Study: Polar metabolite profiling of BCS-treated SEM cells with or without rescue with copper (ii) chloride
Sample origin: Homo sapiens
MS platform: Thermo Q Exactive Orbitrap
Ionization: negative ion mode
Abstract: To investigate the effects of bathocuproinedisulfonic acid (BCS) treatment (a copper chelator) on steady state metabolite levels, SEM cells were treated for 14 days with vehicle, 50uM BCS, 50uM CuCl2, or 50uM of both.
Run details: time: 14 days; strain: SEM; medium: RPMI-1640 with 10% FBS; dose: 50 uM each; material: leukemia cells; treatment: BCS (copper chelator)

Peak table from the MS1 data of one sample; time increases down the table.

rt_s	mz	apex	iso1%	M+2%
117	834.591	2.9e5	-	-
117	236.484	2.5e5	-	-
117	225.150	2.1e5	-	-
117	579.936	2.1e5	-	-
117	319.228	1.9e5	-	-
117	294.117	1.6e5	-	-
117	617.478	1.2e5	-	-
117	337.238	1.2e5	-	-
117	340.258	1.1e5	-	-
117	285.207	1.1e5	-	-
119	356.118	2.5e5	-	-
119	505.186	2.3e5	-	-
119	319.192	2.0e5	-	-
119	251.985	1.6e5	-	-
119	258.008	1.1e6	-	-
119	193.008	5.3e5	-	-
119	860.616	5.3e5	58	-
119	457.974	5.0e5	-	-
119	211.134	3.8e5	-	-
119	253.145	3.2e5	-	-
119	241.145	2.4e5	-	-
119	209.155	2.4e5	-	-
119	895.596	2.3e5	-	-
119	267.160	2.3e5	-	-
119	363.182	2.2e5	-	-
119	761.552	2.2e5	-	-
119	506.290	1.9e5	-	-
119	850.616	1.7e5	-	-
119	640.904	1.7e5	-	-
119	244.985	1.7e5	-	-
119	632.324	1.7e5	-	-
119	91.178	1.7e5	-	-
119	239.165	1.6e5	-	-
119	494.970	1.5e5	-	-
119	255.124	1.4e5	-	-
119	477.080	1.3e5	-	-
119	305.176	1.1e5	-	-
119	307.213	1.0e5	-	-
120	515.991	2.2e5	-	-
120	335.187	2.1e5	-	-
120	255.160	1.6e5	-	-
120	552.960	1.6e5	-	-
120	295.155	1.5e5	-	-
120	376.973	5.4e5	-	-
120	616.474	3.0e5	-	-
120	221.155	2.0e5	-	-
120	521.182	1.7e5	-	-
120	551.192	1.5e5	-	-
120	237.150	1.4e5	-	-
120	752.560	1.4e5	-	-
120	300.045	1.4e5	-	-
120	807.564	1.4e5	-	-
120	264.061	1.4e5	-	-
120	735.532	1.4e5	-	-
120	301.181	1.3e5	-	-
121	277.145	2.9e5	-	-
121	353.234	1.3e5	-	-
122	354.962	1.1e6	12	39
122	849.613	5.8e5	-	-
122	357.135	5.2e5	-	-
122	349.203	5.0e5	21	-
122	332.984	4.9e5	21	39
122	226.181	4.8e5	-	-
122	262.064	4.0e5	-	-
122	347.187	3.9e5	20	-
122	500.278	3.6e5	31	-
122	213.150	2.2e5	-	-
122	263.165	1.7e5	-	-
122	299.166	1.7e5	-	-
122	485.085	1.7e5	-	-
122	313.145	1.6e5	-	-
122	183.139	1.6e5	-	-
122	303.161	1.6e5	-	-
122	355.249	1.6e5	-	-
122	593.943	1.5e5	-	-
122	854.599	1.3e5	-	-
122	288.045	1.3e5	-	-
122	273.134	1.3e5	-	-
122	281.176	1.2e5	-	-
122	253.108	1.1e5	-	-
122	464.316	1.1e5	-	-
122	331.157	1.1e5	-	-
123	355.119	3.8e5	-	-
123	480.310	2.2e5	-	-
123	498.289	5.2e5	34	-
123	177.092	4.2e5	-	-
123	201.113	4.0e5	-	-
123	317.213	3.5e5	27	-
123	575.950	3.3e5	27	-
123	253.181	3.0e5	-	-
123	153.092	3.0e5	-	-
123	303.948	2.7e5	-	-
123	553.207	2.7e5	37	-
123	169.123	2.1e5	-	-
123	301.011	2.0e5	-	-
123	126.012	1.9e5	-	-
123	345.172	1.9e5	-	-
123	323.150	1.5e5	-	-
123	270.207	1.4e5	-	-
123	386.934	1.3e5	-	-
123	478.294	1.2e5	-	-
123	345.002	1.1e5	-	-
123	349.238	1.1e5	-	-
123	321.171	1.1e5	-	-
124	315.197	1.7e6	21	-
124	591.944	8.1e5	30	-
124	331.192	5.1e5	-	-
124	582.343	3.0e5	32	-
124	327.218	2.5e5	-	-
124	555.226	2.3e5	35	-
124	569.205	2.1e5	27	-
124	449.049	1.9e5	-	-
124	272.050	1.7e5	-	-
124	247.055	1.3e5	-	-
124	381.192	1.2e5	-	-
124	358.138	1.1e5	-	-
125	279.045	1.3e6	11	-
125	744.558	1.0e6	-	-
125	149.010	6.9e5	-	-
125	323.035	6.6e5	18	-
125	166.041	5.8e5	-	-
125	584.358	5.6e5	30	-
125	371.114	3.8e5	24	-
125	318.968	3.2e5	-	-
125	221.082	2.6e5	-	-
125	199.134	2.5e5	-	-
125	242.052	2.1e5	-	-
125	125.097	2.0e5	-	-
125	117.035	1.7e5	-	-
125	316.041	1.6e5	-	-
125	778.579	1.5e5	-	-
125	283.155	1.4e5	-	-
125	746.565	1.4e5	-	-
125	74.007	1.4e5	-	-
125	700.533	1.4e5	-	-
125	330.237	1.3e5	-	-
125	241.108	1.2e5	-	-
125	291.044	1.2e5	-	-
125	113.061	1.2e5	-	-
125	446.898	1.1e5	-	-
125	251.129	1.1e5	-	-
125	100.986	1.1e5	-	-
125	249.047	1.1e5	-	-
126	249.171	1.7e5	-	-
126	185.969	1.2e6	-	-
126	329.176	9.0e5	26	-
126	329.140	3.8e5	21	-
126	173.118	3.2e5	-	-
126	359.151	2.7e5	-	-
126	471.069	2.6e5	22	-
126	362.958	2.2e5	-	-
126	209.046	2.1e5	-	-
126	221.046	1.5e5	-	-
126	215.997	1.5e5	-	-
126	309.062	1.5e5	-	-
126	557.241	1.3e5	32	-
126	463.064	1.3e5	-	-
126	341.197	1.1e5	-	-
127	344.027	1.4e6	12	11
127	329.234	5.6e5	-	-
127	225.113	1.4e5	-	-
127	252.067	1.0e5	-	-
128	556.328	4.8e5	30	-
128	141.092	4.0e5	-	-
128	170.986	3.0e5	-	-
128	482.756	3.0e5	43	-
128	127.113	2.4e5	-	-
128	168.984	2.2e5	-	-
128	289.145	2.2e5	-	-
128	249.077	1.3e5	-	-
128	167.071	1.2e5	-	-
128	133.087	1.2e5	-	-
128	103.040	1.1e5	-	-
128	118.005	1.0e5	-	-
129	291.124	1.1e5	-	-
129	513.176	1.0e5	-	-
129	197.996	1.4e6	-	-
129	302.061	5.8e5	16	-
129	224.039	4.7e5	-	-
129	199.994	4.3e5	-	-
129	154.006	3.8e5	-	-
129	378.023	3.6e5	-	-
129	272.062	2.9e5	-	-
129	136.040	2.8e5	-	-
129	214.018	2.7e5	-	-
129	268.029	2.5e5	-	-
129	497.182	2.0e5	42	-
129	465.019	1.9e5	-	-
129	527.007	1.8e5	21	-
129	187.007	1.6e5	-	-
129	315.161	1.4e5	-	-
129	307.112	1.4e5	-	-
129	225.992	1.4e5	-	-
129	151.010	1.3e5	-	-
129	273.150	1.2e5	-	-
129	256.029	1.1e5	-	-
129	257.140	1.0e5	-	-
130	393.982	1.5e6	13	-
130	346.051	1.1e6	18	-
130	361.166	7.2e5	21	-
131	195.030	1.0e6	-	-
131	482.255	5.8e5	-	-
131	185.118	4.0e5	-	-
131	275.165	2.8e5	-	-
131	155.108	2.3e5	-	-
131	289.932	2.1e5	-	-
131	268.073	1.9e5	-	-
131	183.005	1.5e5	-	-
131	349.992	1.5e5	-	-
131	136.017	1.4e5	-	-
131	254.052	1.0e5	-	-
131	693.260	1.0e5	43	-
132	389.126	1.5e5	18	-
132	182.038	1.1e6	-	-
132	448.307	4.2e5	31	-
132	571.220	4.1e5	34	-
132	184.017	3.6e5	-	-
132	184.035	3.0e5	-	-
132	197.118	1.6e5	-	-
132	277.029	1.4e5	-	-
132	126.905	1.3e5	-	-
132	335.041	1.1e5	-	-
132	261.946	1.1e5	-	-
132	327.125	1.0e5	-	-
133	366.063	3.0e5	27	-
133	322.073	2.6e5	27	-
133	321.001	2.5e5	-	-
134	312.055	1.9e6	-	-
134	178.010	9.4e5	-	-
134	297.062	8.8e5	14	-
134	295.898	8.2e5	12	34
134	413.064	6.2e5	19	6
134	356.027	3.9e5	16	5
134	159.103	3.3e5	-	-
134	177.056	3.1e5	-	-
134	260.050	2.7e5	-	-
134	251.997	2.5e5	-	-
134	304.040	2.3e5	-	-
134	233.039	2.0e5	-	-
134	517.989	2.0e5	-	-
134	343.119	1.7e5	-	-
134	225.008	1.7e5	-	-
134	199.982	1.4e5	-	-
134	235.061	1.4e5	-	-
134	182.010	1.4e5	-	-
134	145.123	1.3e5	-	-
134	197.082	1.2e5	-	-
134	369.074	1.1e5	-	-
134	126.986	1.1e5	-	-
134	260.493	1.1e5	-	-
135	265.029	3.1e5	-	-
135	268.065	2.7e5	-	-
135	153.023	1.9e6	-	-
135	145.087	5.4e5	-	-
135	201.981	1.7e5	-	-
135	167.108	1.4e5	-	-
135	345.099	1.3e5	-	-
135	366.023	1.3e5	-	-
135	198.955	1.2e5	-	-
135	332.195	1.2e5	-	-
135	200.174	1.0e5	-	-
136	375.146	9.6e5	26	-
136	391.140	2.3e5	27	-
136	376.050	1.2e5	-	-
137	171.103	1.6e6	-	-
137	149.025	9.6e5	-	-
137	175.098	8.3e5	-	-
137	207.012	6.5e5	-	-
137	228.161	5.9e5	-	-
137	237.125	5.0e5	-	-
137	182.989	4.0e5	-	-
137	199.077	3.3e5	-	-
137	193.014	3.2e5	-	-
137	181.087	3.2e5	-	-
137	449.049	3.2e5	19	-
137	317.104	2.4e5	-	-
137	185.028	2.3e5	-	-
137	156.012	1.9e5	-	-
137	368.002	1.5e5	-	-
137	345.135	1.4e5	-	-
137	431.229	1.3e5	-	-
137	215.093	1.2e5	-	-
137	211.025	1.2e5	-	-
138	515.192	6.0e5	35	-
138	561.971	5.6e5	33	15
138	318.986	3.5e5	-	-
138	285.126	1.6e5	-	-
138	335.114	1.2e5	-	-
138	182.046	4.9e5	-	-
138	163.077	4.5e5	-	-
138	547.956	3.5e5	-	-
138	127.076	3.0e5	-	-
138	150.020	2.9e5	-	-
138	235.036	2.8e5	-	-
138	155.072	2.1e5	-	-
138	217.043	1.9e5	-	-
138	191.046	1.9e5	-	-
138	111.045	1.7e5	-	-
138	187.134	1.4e5	-	-
138	147.045	1.4e5	-	-
138	272.067	1.1e5	-	-
138	131.035	1.1e5	-	-
138	326.034	1.1e5	-	-
139	276.011	1.2e6	25	-
139	324.055	5.2e5	26	-
139	529.997	4.7e5	30	-
139	350.046	4.3e5	-	-
139	277.010	4.1e5	33	-
139	291.160	3.9e5	-	-
139	295.046	3.4e5	-	-
139	270.044	2.8e5	-	-
139	351.218	2.6e5	25	-
139	527.035	2.3e5	-	-
139	343.213	2.2e5	-	-
139	336.996	2.0e5	-	-
139	425.082	1.5e5	-	-
139	381.092	1.2e5	-	-
139	513.994	1.1e5	-	-
139	398.230	1.1e5	-	-
139	348.067	1.1e5	-	-
140	126.996	1.9e6	-	-
140	151.051	1.4e6	-	-
140	197.013	1.3e6	-	-
140	334.051	1.0e6	12	-
140	157.087	9.6e5	-	-
140	183.103	8.0e5	-	-
140	319.119	7.3e5	13	-
140	443.038	6.9e5	22	-
140	112.986	6.4e5	-	-
140	128.993	6.0e5	-	-
140	169.087	5.7e5	-	-
140	271.098	5.5e5	20	-
140	609.118	4.2e5	26	-
140	185.082	4.2e5	-	-
140	219.024	3.9e5	-	-
140	199.009	3.6e5	-	-
140	167.017	3.1e5	-	-
140	214.145	3.0e5	-	-
140	198.990	3.0e5	-	-
140	171.066	3.0e5	-	-
140	187.098	2.8e5	-	-
140	232.024	2.7e5	-	-
140	149.061	2.6e5	-	-
140	199.098	2.6e5	-	-
140	211.098	2.3e5	-	-
140	362.994	2.2e5	-	-
140	263.013	2.2e5	-	-
140	236.093	1.9e5	-	-
140	471.992	1.9e5	-	-
140	359.208	1.8e5	-	-
140	367.213	1.8e5	16	-
140	541.171	1.8e5	-	-
140	243.124	1.8e5	-	-
140	213.113	1.7e5	-	-
140	156.983	1.7e5	-	-
140	545.974	1.6e5	-	-
140	209.990	1.6e5	-	-
140	138.002	1.6e5	-	-
140	351.003	1.6e5	22	-
140	302.991	1.5e5	-	-
140	122.025	1.4e5	-	-
140	309.063	1.4e5	-	-
140	166.016	1.3e5	-	-
140	399.049	1.3e5	-	-
140	213.077	1.3e5	-	-
140	381.192	1.3e5	-	-
140	466.987	1.2e5	-	-
140	562.116	1.2e5	-	-
140	298.039	1.2e5	-	-
140	553.028	1.1e5	-	-
140	227.501	1.1e5	-	-
140	351.182	1.0e5	-	-
140	256.156	1.0e5	-	-
141	475.111	8.8e5	21	-
141	421.018	3.5e5	-	-
141	526.165	2.3e5	-	-
141	551.055	1.9e5	42	-
141	373.992	1.4e5	-	-
141	396.033	1.2e5	-	-
141	306.968	1.1e5	-	-
141	497.093	1.0e5	-	-
141	149.036	1.5e6	-	-
141	260.029	1.3e6	34	-
141	519.069	1.3e6	25	10
141	490.881	7.3e5	22	34
141	152.035	6.6e5	-	-
141	367.031	5.6e5	15	-
141	143.071	4.8e5	-	-
141	261.134	4.3e5	-	-
141	254.698	4.0e5	46	-
141	549.970	3.3e5	-	-
141	125.061	2.6e5	-	-
141	325.166	2.5e5	-	-
141	461.041	2.5e5	-	-
141	131.071	2.4e5	-	-
141	549.948	2.0e5	-	-
141	661.058	1.9e5	32	-
141	434.997	1.9e5	-	-
141	173.082	1.8e5	-	-
141	435.033	1.7e5	-	-
